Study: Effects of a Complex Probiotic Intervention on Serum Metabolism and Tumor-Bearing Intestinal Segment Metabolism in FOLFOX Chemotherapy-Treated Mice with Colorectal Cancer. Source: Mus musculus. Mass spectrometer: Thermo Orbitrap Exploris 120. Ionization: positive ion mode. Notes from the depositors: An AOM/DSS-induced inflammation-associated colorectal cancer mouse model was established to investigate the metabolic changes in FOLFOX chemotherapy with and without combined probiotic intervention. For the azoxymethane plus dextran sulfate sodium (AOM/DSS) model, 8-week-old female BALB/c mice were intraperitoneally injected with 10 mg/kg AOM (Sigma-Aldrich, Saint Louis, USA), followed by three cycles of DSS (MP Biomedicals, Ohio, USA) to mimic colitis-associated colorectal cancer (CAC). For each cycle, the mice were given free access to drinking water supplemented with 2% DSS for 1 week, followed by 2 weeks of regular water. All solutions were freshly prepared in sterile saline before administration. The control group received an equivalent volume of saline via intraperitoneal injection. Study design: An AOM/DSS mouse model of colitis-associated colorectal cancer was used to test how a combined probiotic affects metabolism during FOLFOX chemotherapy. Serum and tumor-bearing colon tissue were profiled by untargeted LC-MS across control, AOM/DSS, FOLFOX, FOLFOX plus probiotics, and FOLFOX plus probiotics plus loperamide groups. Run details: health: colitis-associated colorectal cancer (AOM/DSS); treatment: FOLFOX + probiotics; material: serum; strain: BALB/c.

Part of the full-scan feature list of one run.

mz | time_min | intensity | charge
707.593 | 0.70 | 1.9e5 | -
318.300 | 0.71 | 5.9e5 | -
872.558 | 0.71 | 5.0e5 | -
398.291 | 0.71 | 3.8e5 | -
200.237 | 0.71 | 2.8e5 | -
773.625 | 0.71 | 2.7e5 | -
784.490 | 0.71 | 2.4e5 | -
104.071 | 0.71 | 2.1e5 | -
300.290 | 0.72 | 1.0e6 | 1
90.091 | 0.72 | 7.1e5 | -
272.186 | 0.72 | 6.8e5 | -
113.071 | 0.72 | 4.1e5 | -
820.526 | 0.72 | 3.9e5 | -
339.289 | 0.72 | 2.9e5 | -
857.588 | 0.72 | 2.7e5 | 1
658.511 | 0.72 | 2.1e5 | -
846.533 | 0.72 | 1.9e5 | -
200.997 | 0.72 | 1.9e5 | -
252.159 | 0.72 | 1.3e5 | -
108.056 | 0.73 | 3.1e6 | -
125.071 | 0.73 | 2.4e6 | 1
226.180 | 0.73 | 1.8e6 | 1
244.191 | 0.73 | 1.6e6 | 1
766.537 | 0.73 | 1.0e6 | 1
511.303 | 0.73 | 6.6e5 | -
158.060 | 0.73 | 4.4e5 | -
274.201 | 0.73 | 4.4e5 | -
198.185 | 0.73 | 4.0e5 | -
180.175 | 0.73 | 3.3e5 | -
266.173 | 0.73 | 3.2e5 | -
251.077 | 0.73 | 2.7e5 | -
443.272 | 0.73 | 2.6e5 | 2
702.537 | 0.73 | 2.2e5 | -
765.617 | 0.73 | 1.9e5 | -
496.421 | 0.73 | 1.9e5 | -
904.587 | 0.73 | 1.3e5 | -
122.071 | 0.74 | 1.0e6 | -
758.642 | 0.74 | 7.5e5 | -
130.086 | 0.74 | 6.7e5 | -
140.082 | 0.74 | 3.8e5 | -
